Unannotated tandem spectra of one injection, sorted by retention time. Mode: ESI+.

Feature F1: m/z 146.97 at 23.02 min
105.70	100.0
118.86	97.6
104.82	68.6
90.89	21.3
147.00	20.9
80.84	4.0

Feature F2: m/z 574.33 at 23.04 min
490.29	100.0
417.32	25.8
501.13	10.8
399.22	9.5
313.10	6.5
337.10	4.4

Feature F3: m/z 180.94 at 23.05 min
148.86	100.0
165.97	54.5
163.05	44.2
124.91	40.7
109.88	40.3
70.89	33.5
111.90	28.5
152.01	28.5
113.78	26.1
67.94	23.4
120.98	21.5
122.87	16.9
124.10	14.2
110.91	13.0
66.84	11.7
153.08	10.8
181.00	8.8
139.02	7.7
134.99	7.4
96.94	7.0
109.01	6.7
70.08	6.7
80.88	6.3
137.96	5.4
106.94	4.9
137.07	4.6

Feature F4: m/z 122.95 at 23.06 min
122.95	100.0
80.83	92.9
94.89	51.1
66.86	19.2
56.92	8.8

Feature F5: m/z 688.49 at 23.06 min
615.37	100.0
542.40	42.2
670.42	37.8
514.20	30.8
347.18	30.7
587.36	28.8
371.31	25.1
359.25	24.5
441.26	22.9
373.21	22.4
415.28	21.3
333.17	20.6
321.20	20.3
239.10	17.9
469.32	17.8
345.19	17.6
375.17	17.6
357.26	16.8
381.29	16.3
632.33	16.3
413.34	16.2
397.30	15.4
614.40	15.2
385.17	15.1
360.24	14.9
395.21	14.6
516.43	14.5
549.47	14.1

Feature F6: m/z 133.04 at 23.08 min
104.89	100.0
90.86	43.9
132.99	17.4
88.87	4.6

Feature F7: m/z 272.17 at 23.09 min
130.90	100.0
199.05	94.7
116.84	69.5
172.96	63.3
170.99	37.0
216.06	28.6
157.03	26.9
254.13	19.0
240.18	18.3
144.97	18.2
128.86	14.0
198.41	11.7
244.13	11.5
143.07	10.5
188.05	9.8
181.07	7.6
271.97	7.4
139.98	7.2
202.13	7.1
158.90	6.8
90.96	6.4
132.99	6.1
148.02	6.0
114.91	5.7
184.99	5.6
201.07	5.5
241.07	5.1
255.30	5.1

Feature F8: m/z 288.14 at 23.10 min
158.94	100.0
201.09	64.7
172.99	43.0
175.03	26.0
183.23	21.7
116.97	16.8
130.87	16.7
144.95	14.4
288.15	13.7
270.12	13.3
260.15	12.6
87.93	9.9
133.02	9.4
182.59	8.1
170.09	7.5
155.95	7.5
185.11	7.2
104.81	7.0
200.16	7.0
218.12	6.8
90.86	6.6
203.09	6.2
119.05	5.9
157.06	5.6
154.94	5.3
146.95	5.1
174.10	4.8
140.90	4.6

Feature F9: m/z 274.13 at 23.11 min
175.03	100.0
201.04	99.4
172.97	60.5
132.91	43.9
118.92	43.2
159.05	38.2
131.03	24.2
116.85	17.4
218.08	15.9
104.87	14.4
90.94	14.4
147.04	14.0
144.95	13.4
127.93	9.8
256.10	9.5
183.09	7.5
200.08	6.5
155.98	4.8
156.99	4.7
246.18	4.7
167.11	4.1

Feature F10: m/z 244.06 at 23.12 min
144.93	100.0
116.92	60.2
188.03	59.6
171.03	40.6
142.95	37.8
130.97	24.5
174.03	20.8
216.08	19.1
128.90	16.2
90.82	14.2
105.01	10.3
202.13	9.1
127.97	9.0
147.98	8.7
129.94	8.6
145.98	8.3
170.34	8.2
160.03	7.7
131.99	6.4
157.05	6.1
173.01	6.1
114.95	6.0
187.30	5.3
132.87	4.4
146.90	4.2
201.20	4.1

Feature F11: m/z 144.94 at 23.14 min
116.84	100.0
103.80	79.8
144.93	48.9
130.04	14.9
104.89	8.0
90.88	7.1

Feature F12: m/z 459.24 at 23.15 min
386.25	100.0
403.32	42.4
312.13	33.3
320.21	31.9
287.07	29.1
385.39	22.0
313.09	20.8
329.97	20.8
285.13	20.7
247.10	18.0
441.24	14.5
271.10	13.8
358.30	12.8
218.98	9.8
295.15	6.9
221.14	6.8
376.34	6.7
269.15	6.6
344.32	6.4
205.12	6.2
259.16	6.0
266.92	5.4
257.10	5.3
284.08	4.9
245.14	4.9
302.26	4.8
243.08	4.1
270.18	4.0

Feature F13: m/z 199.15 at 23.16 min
171.06	100.0
156.92	56.7
128.98	37.5
180.98	25.9
142.93	21.5
169.91	17.5
183.97	17.1
199.00	15.9
165.98	8.8
155.93	7.6
154.93	6.7
157.85	5.5
130.88	5.0

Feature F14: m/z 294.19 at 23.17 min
276.30	100.0
275.52	76.4
294.17	51.5
210.08	51.0
279.07	39.2
237.78	38.0
209.06	34.0
189.08	25.2
192.14	25.0
122.92	24.8
266.22	21.0
280.20	20.5
220.08	19.1
248.28	19.1
267.12	19.0
121.04	18.8
137.00	18.6
160.16	15.6
133.02	14.8
233.96	14.4
257.94	14.4
277.18	14.1
164.04	13.2
253.20	13.1
195.12	12.0
163.08	11.9
177.19	11.8
134.06	11.5

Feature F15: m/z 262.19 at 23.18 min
148.95	100.0
155.94	47.7
179.95	38.1
146.98	26.8
175.05	22.6
106.95	20.9
181.00	20.5
92.88	16.7
120.97	12.2
132.96	11.2
85.92	7.8
104.98	6.4
87.86	6.3
80.85	5.8
90.88	5.7
78.86	4.7
191.93	4.5

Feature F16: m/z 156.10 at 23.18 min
85.86	100.0
156.06	36.2
68.81	34.5
70.92	24.3
99.97	16.2
113.88	10.6
87.94	7.5
127.87	6.6

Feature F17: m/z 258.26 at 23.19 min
144.99	100.0
188.00	88.8
171.04	42.0
230.14	38.4
142.96	38.3
116.91	32.1
201.99	29.1
229.19	16.0
240.16	15.0
160.09	12.4
130.01	12.1
104.98	10.4
216.09	10.2
152.96	8.7
169.97	7.7
159.11	7.1
127.97	6.9
230.95	6.4
128.99	5.7
201.07	4.8
126.90	4.8
235.53	4.5
184.95	4.4
130.90	4.3
114.99	4.3
243.12	4.1

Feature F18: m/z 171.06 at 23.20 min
142.91	100.0
128.97	49.0
155.90	15.9
170.96	13.2
152.99	11.8
127.83	11.4

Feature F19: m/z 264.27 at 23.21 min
149.96	100.0
149.09	98.1
151.09	86.7
182.01	53.7
157.04	51.5
190.91	43.3
181.14	43.1
175.97	37.5
148.00	34.9
158.06	33.4
177.08	28.6
183.01	25.3
106.92	24.8
107.92	24.3
93.97	23.2
246.13	22.4
146.99	21.8
92.84	21.4
133.00	20.4
155.99	18.6
134.01	15.0
120.95	14.9
122.01	14.3
87.98	12.5
134.96	11.8
118.95	10.8
193.14	10.3
122.99	9.9

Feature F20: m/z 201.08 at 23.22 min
158.98	100.0
172.93	96.7
144.94	77.6
183.00	69.6
130.96	32.3
200.97	24.1
117.15	22.1
144.24	18.4
157.09	16.2
158.21	14.8
143.09	12.8
154.97	12.1
132.94	11.8
141.05	10.9
192.80	10.7
191.53	9.9
186.24	9.3
134.91	8.1
104.91	7.3
128.73	6.5
159.94	6.1
167.89	5.8
106.88	5.5
88.07	5.2
170.99	4.8
174.15	4.6
108.80	4.3

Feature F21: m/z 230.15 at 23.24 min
173.94	100.0
130.92	100.0
129.03	57.3
90.86	46.5
156.96	37.3
146.06	36.1
202.09	23.8
131.92	20.4
159.88	18.6
115.89	14.2
188.05	14.1
155.93	13.5
128.17	9.7
114.90	9.6
173.05	9.0
116.99	8.9
132.88	8.7
230.13	8.3
158.92	6.7
144.92	6.6
212.07	5.8
117.91	5.5
104.97	5.2

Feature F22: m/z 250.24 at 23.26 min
167.03	100.0
177.00	70.2
94.85	52.4
134.98	27.4
108.89	26.8
106.97	25.0
193.97	22.7
149.10	22.4
80.93	22.0
152.03	19.6
159.00	18.7
250.13	17.8
92.91	15.8
151.02	14.1
232.11	14.1
166.10	11.6
116.84	11.5
132.97	11.4
181.17	11.4
78.85	10.4
120.93	9.5
90.90	9.5
162.97	8.8
168.16	8.6
176.24	7.9
119.01	7.8
128.09	6.0
154.04	5.7

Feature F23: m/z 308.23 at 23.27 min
290.14	100.0
293.36	32.9
308.16	28.0
203.12	27.6
272.00	20.5
221.23	19.6
279.91	19.1
262.25	17.1
270.90	15.7
251.66	15.5
258.73	15.3
207.06	11.2
257.12	10.8
217.78	10.7
250.04	10.6
280.98	10.0
291.47	9.9
208.30	9.9
248.12	9.8
299.68	9.1
177.10	8.7
112.72	8.6
121.05	8.2
288.04	7.9
224.18	7.9
201.94	7.8
292.25	7.6
171.22	7.5

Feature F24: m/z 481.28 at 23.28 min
463.29	100.0
479.45	75.9
481.53	70.9
421.22	62.1
380.33	59.2
445.28	49.0
269.07	47.2
295.23	46.8
423.43	42.1
279.27	41.0
408.31	38.0
254.14	37.7
311.07	37.5
340.25	37.4
335.30	35.2
407.44	34.3
309.19	30.3
351.19	29.9
425.22	27.6
310.13	27.2
352.18	26.8
321.31	26.5
410.27	26.2
472.34	25.7
253.37	25.6
339.23	23.6
465.36	23.5
267.10	23.4

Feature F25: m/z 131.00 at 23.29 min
130.96	100.0
90.85	34.2
102.82	10.6
116.00	7.8
114.94	4.5
73.91	4.4
128.85	1.7

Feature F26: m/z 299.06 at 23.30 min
268.25	100.0
281.12	70.6
238.15	39.0
280.36	36.4
98.96	32.5
299.19	28.7
271.19	28.0
253.47	26.2
254.25	26.2
284.21	15.8
256.37	13.4
257.20	13.4
270.21	13.2
116.98	13.1
285.42	11.7
282.13	11.2
277.94	11.2
255.14	11.1
195.10	11.0
240.30	10.9
263.19	10.6
185.17	8.6
243.14	8.1
248.33	7.9
262.35	7.4
239.20	7.1
269.05	6.8
183.02	6.7

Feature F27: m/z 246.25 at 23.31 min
144.98	100.0
146.94	44.4
172.98	42.6
189.96	20.8
118.89	18.6
104.89	15.1
90.91	10.9
73.91	9.0
131.00	7.9
218.00	6.3
116.91	5.5
228.15	5.2
140.01	4.9
128.13	4.8

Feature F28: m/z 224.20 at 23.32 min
167.99	100.0
150.94	80.2
123.06	56.5
108.91	47.3
68.84	44.3
82.93	41.3
132.95	35.2
80.92	26.2
94.91	24.3
73.91	24.1
182.03	22.9
154.11	20.0
196.11	19.8
224.02	18.8
106.99	13.0
153.49	12.0
104.96	11.5
92.87	10.4
66.94	10.0
156.14	9.5
182.99	8.8
178.16	8.6
142.07	7.7
99.90	7.7
206.13	7.6
124.89	6.3
164.03	5.8
170.19	5.6

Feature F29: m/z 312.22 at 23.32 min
312.18	100.0
294.19	97.9
275.04	84.8
296.86	82.4
275.96	74.7
260.91	64.3
238.50	52.9
252.02	48.1
267.02	40.4
302.73	39.0
265.99	38.5
210.03	35.7
270.07	35.6
270.97	32.0
268.23	26.8
211.04	26.0
284.20	24.2
295.21	22.7
256.90	22.6
193.57	21.2
255.21	20.0
285.26	19.1
244.17	19.1
264.13	18.1
283.16	16.5
261.85	15.2
226.84	14.4
234.08	13.1

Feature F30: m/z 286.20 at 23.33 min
173.02	100.0
216.12	77.1
130.97	72.8
199.07	47.0
116.87	32.2
170.98	27.0
258.20	17.3
145.03	16.3
128.99	14.3
157.01	12.2
244.17	7.7
143.08	7.3
181.09	5.7
170.26	5.7
202.13	5.4
90.88	5.4
215.48	4.5
104.97	4.3
197.95	4.2

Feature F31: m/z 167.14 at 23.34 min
151.96	100.0
67.87	62.5
56.94	43.3
124.92	14.9
99.94	14.6
66.88	12.3
138.92	11.4
110.88	10.5
65.88	10.2
122.90	9.9
125.99	9.5
123.97	9.0
149.02	7.4
101.92	5.6
70.94	4.8
111.93	4.5
94.91	4.5

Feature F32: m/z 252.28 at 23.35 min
167.97	100.0
169.04	97.2
167.00	36.2
95.94	30.9
94.88	25.6
108.94	21.4
179.05	19.9
109.95	17.1
153.02	15.8
178.05	14.1
196.07	14.0
107.94	13.2
93.93	12.6
252.03	12.5
80.80	12.3
151.02	12.0
136.03	11.5
110.95	11.1
121.03	10.8
151.98	10.7
81.85	10.5
195.08	10.1
96.91	9.1
92.94	9.1
154.05	8.9
106.93	8.8
121.91	7.6
149.99	7.5

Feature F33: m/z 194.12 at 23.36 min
108.85	100.0
148.97	81.4
94.97	74.0
134.97	58.1
177.08	57.5
106.92	51.9
120.91	38.8
159.02	37.8
92.93	32.7
80.89	28.5
123.98	24.8
66.83	23.0
193.97	20.2
151.97	19.9
137.93	18.4
126.04	18.0
130.93	17.2
112.04	17.0
176.05	13.8
110.10	11.0
78.87	10.2
110.93	9.9
165.26	9.8
166.20	9.7
116.93	8.6
132.95	7.7
179.04	7.4
97.82	7.3

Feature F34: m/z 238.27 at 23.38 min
87.97	100.0
150.97	50.0
133.03	46.8
168.02	46.0
108.99	31.7
82.87	27.8
94.82	20.7
196.12	18.4
170.12	12.8
238.51	12.4
90.91	12.4
105.02	11.7
122.92	11.4
156.01	10.1
68.98	9.9
80.99	9.7
85.85	9.2
184.10	9.1
70.91	9.0
106.99	8.7
92.89	7.3
153.98	6.9
108.24	6.9
182.02	6.4
124.85	5.7

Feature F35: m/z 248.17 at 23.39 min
248.08	100.0
225.23	23.3
166.94	20.3
142.12	12.8
219.10	12.4
192.10	9.7
149.04	9.3
206.89	7.4
217.32	6.7
175.07	5.6
130.87	4.7
204.21	4.6
132.76	4.5
105.81	4.5
230.22	3.3
121.06	2.8

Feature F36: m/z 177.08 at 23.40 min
159.11	100.0
135.06	99.1
148.99	61.8
120.96	37.2
130.98	30.3
177.00	21.4
106.98	17.9
133.03	16.4
117.08	14.4
118.95	14.2
154.49	7.8
92.81	6.0
70.86	5.8
156.84	5.4
94.74	5.0
144.98	4.8
78.64	4.8
68.78	4.2

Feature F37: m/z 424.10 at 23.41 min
323.18	100.0
351.07	91.7
285.03	81.7
325.08	78.4
279.13	63.3
396.31	57.5
354.30	55.2
309.10	54.9
297.16	53.5
406.29	52.2
307.13	49.9
368.16	40.8
277.08	38.7
281.11	34.0
263.16	33.4
295.03	32.7
253.10	31.9
252.01	28.2
265.09	27.6
308.11	26.5
380.24	24.4
324.10	24.1
305.21	22.6
239.12	22.3
283.08	22.0
276.08	21.9
306.22	21.9
264.13	21.8

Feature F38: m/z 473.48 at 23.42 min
400.12	100.0
285.15	20.9
299.17	20.2
455.26	15.5
271.13	15.4
257.17	14.5
273.22	11.7
219.11	10.6
307.21	10.6
245.08	10.4
259.22	10.0
243.12	9.7
386.39	8.4
357.95	8.4
306.05	8.1
372.36	8.0
327.20	7.9
301.23	7.8
334.03	7.0
286.19	6.9
235.10	6.8
205.05	6.5
233.15	6.0
195.12	5.9
417.30	5.7
231.10	5.7
298.33	5.6
244.12	5.6

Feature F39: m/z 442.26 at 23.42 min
424.23	100.0
244.11	86.9
267.10	75.3
241.09	67.5
255.03	51.0
257.09	50.9
229.00	49.0
281.13	48.2
269.15	44.5
227.12	41.4
253.16	39.3
186.05	37.0
295.10	35.5
283.22	33.0
228.06	32.9
239.08	32.7
243.13	32.3
278.98	31.3
242.11	28.7
341.29	26.5
297.20	25.5
240.04	25.2
293.13	24.6
268.18	24.2
217.09	24.0
153.01	23.5
266.16	23.4
214.92	23.3

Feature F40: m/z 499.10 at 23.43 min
426.31	100.0
481.50	95.9
425.44	87.7
489.87	52.5
439.53	48.3
480.73	48.2
400.47	44.8
398.23	41.1
325.14	39.3
327.30	39.3
299.18	37.6
313.28	36.9
453.45	35.3
311.30	34.5
443.35	33.6
412.25	32.4
463.18	28.9
279.25	28.6
255.11	27.8
316.09	27.6
353.23	27.4
310.26	27.3
296.89	25.0
435.30	25.0
367.21	23.7
312.26	22.4
304.35	21.6
301.24	21.0

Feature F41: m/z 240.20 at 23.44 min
240.38	100.0
108.96	99.8
95.00	93.6
182.96	69.4
80.77	30.5
83.07	25.3
84.99	19.5
96.97	14.5
184.05	13.7
212.26	13.3
169.17	12.2
141.97	9.8
113.06	7.2
197.00	6.9
123.15	6.5
133.99	6.0
213.04	5.4
166.30	5.3
225.16	5.2
78.94	4.9
70.99	4.9
193.93	4.7
165.00	4.4
197.97	4.2

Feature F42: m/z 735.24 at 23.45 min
614.36	100.0
716.43	94.7
628.26	26.0
487.39	20.0
717.41	17.5
661.40	16.8
545.70	11.7
556.45	9.6
702.31	9.3
698.91	8.9
605.68	8.6
351.10	8.4
616.29	8.1
319.25	7.9
633.34	7.8
504.99	7.8
601.70	7.8
662.51	7.7
419.29	7.6
531.43	6.9
299.22	6.6
457.66	6.5
575.55	6.4
473.43	6.3
561.50	6.0
239.12	5.7
543.40	5.6
495.30	5.5

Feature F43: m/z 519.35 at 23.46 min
501.32	100.0
461.29	15.9
431.39	11.7
446.33	11.5
275.12	8.7
473.39	7.6
458.99	7.1
432.29	6.9
417.33	6.6
274.26	6.5
423.12	6.5
457.52	6.5
361.09	5.6
313.24	5.5
347.14	5.4
281.06	5.3
221.06	5.2
261.22	5.2
307.23	5.1
289.26	5.0
191.00	5.0
273.21	4.8
487.51	4.6
450.45	4.6
321.22	4.4
373.17	4.2
455.47	4.1
404.28	4.1

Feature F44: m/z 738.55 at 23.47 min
720.45	100.0
529.31	83.2
694.38	74.0
665.49	49.7
491.38	33.3
475.29	21.8
647.49	20.4
591.32	17.6
664.48	16.3
546.23	13.8
455.45	12.2
517.52	11.9
623.35	11.0
373.27	10.9
301.14	10.4
501.45	10.3
682.37	9.6
417.34	9.2
702.52	9.1
472.52	8.8
639.46	8.8
511.64	8.8
621.41	8.6
335.31	8.5
520.38	8.4
379.28	8.3
490.21	8.1
378.04	8.0

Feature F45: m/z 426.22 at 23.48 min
353.05	100.0
327.12	69.4
281.10	46.9
398.23	35.2
325.21	33.2
411.39	24.6
287.24	23.6
309.17	23.3
370.24	23.2
307.20	21.5
294.09	18.0
335.09	17.7
279.17	16.6
408.37	16.6
311.23	14.7
293.10	12.7
268.19	12.3
283.14	12.2
265.07	11.9
266.19	11.8
225.12	10.9
267.21	10.7
355.33	10.1
324.30	9.8
342.17	9.4
280.15	9.3
299.09	7.9
253.04	7.8

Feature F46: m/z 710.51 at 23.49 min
583.40	100.0
543.45	98.1
609.52	61.2
444.23	59.9
378.24	58.7
481.39	50.3
547.42	36.0
595.44	33.7
529.34	32.3
533.45	26.0
682.55	25.6
569.41	24.8
470.30	24.2
510.39	23.1
692.57	23.0
606.42	22.2
637.51	20.5
455.44	17.7
708.67	16.5
507.33	16.3
493.42	16.1
555.44	15.2
646.47	14.5
403.15	14.3
456.12	14.1
611.42	13.8
479.50	13.6
639.41	13.5

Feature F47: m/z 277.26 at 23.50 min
235.14	100.0
259.10	81.4
134.96	73.5
149.01	64.1
241.10	46.7
179.07	41.4
221.06	40.9
163.04	36.7
277.12	36.4
236.08	33.1
161.07	23.3
120.91	23.0
195.11	22.0
151.04	18.6
207.11	18.3
175.10	17.8
177.07	17.7
231.06	16.7
185.06	15.0
181.02	14.3
144.92	13.4
159.10	13.1
107.00	12.9
132.94	12.7
189.01	12.6
92.94	12.6
249.35	12.6
147.04	12.1

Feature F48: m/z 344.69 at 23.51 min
307.95	100.0
283.22	28.4
316.87	28.1
271.27	26.6
308.69	20.4
294.25	19.9
284.21	13.4
257.72	7.7
258.58	7.3
261.26	7.0
256.91	6.9
327.19	6.9
295.31	6.7
282.21	6.1
280.26	5.8
299.40	4.9
326.16	4.8
272.38	4.7
321.17	4.4
285.28	4.3
224.49	4.2
236.89	4.1
243.17	4.0

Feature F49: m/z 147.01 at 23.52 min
105.70	100.0
118.94	62.2
104.87	36.7
147.01	16.2
90.88	14.1
128.93	6.4

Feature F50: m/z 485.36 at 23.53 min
383.19	100.0
412.36	86.1
398.32	56.7
370.22	55.7
325.27	46.1
346.33	45.7
467.33	43.9
297.25	39.4
384.36	38.6
468.39	34.6
299.20	32.3
332.25	32.3
342.20	28.1
296.24	22.4
324.04	22.3
356.31	22.0
271.16	20.3
259.10	20.2
281.21	19.2
429.41	18.8
269.14	18.3
415.32	17.5
397.45	16.8
314.38	15.9
285.20	13.7
257.18	13.7
255.12	13.4
279.09	12.8

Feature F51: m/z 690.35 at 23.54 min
616.43	100.0
633.41	31.9
543.33	30.2
671.41	26.8
615.39	25.8
617.53	18.0
550.48	17.8
588.46	17.6
515.41	15.9
358.26	15.6
349.18	15.3
360.32	14.7
548.44	14.2
296.29	13.9
374.28	13.8
306.17	13.7
308.11	13.2
347.25	13.1
442.19	13.1
359.25	12.9
307.20	12.8
321.16	12.8
373.18	12.5
333.30	12.5
357.17	12.4
385.23	12.3
330.12	12.2
305.15	12.0

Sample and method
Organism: Echinacea purpurea
Acquired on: LTQ XL
Material: root extract
Title: Analysis of botanicals and botanical supplements by LC-MS/MS-based molecular networking: approaches for annotating plant metabolites and authentication
MassIVE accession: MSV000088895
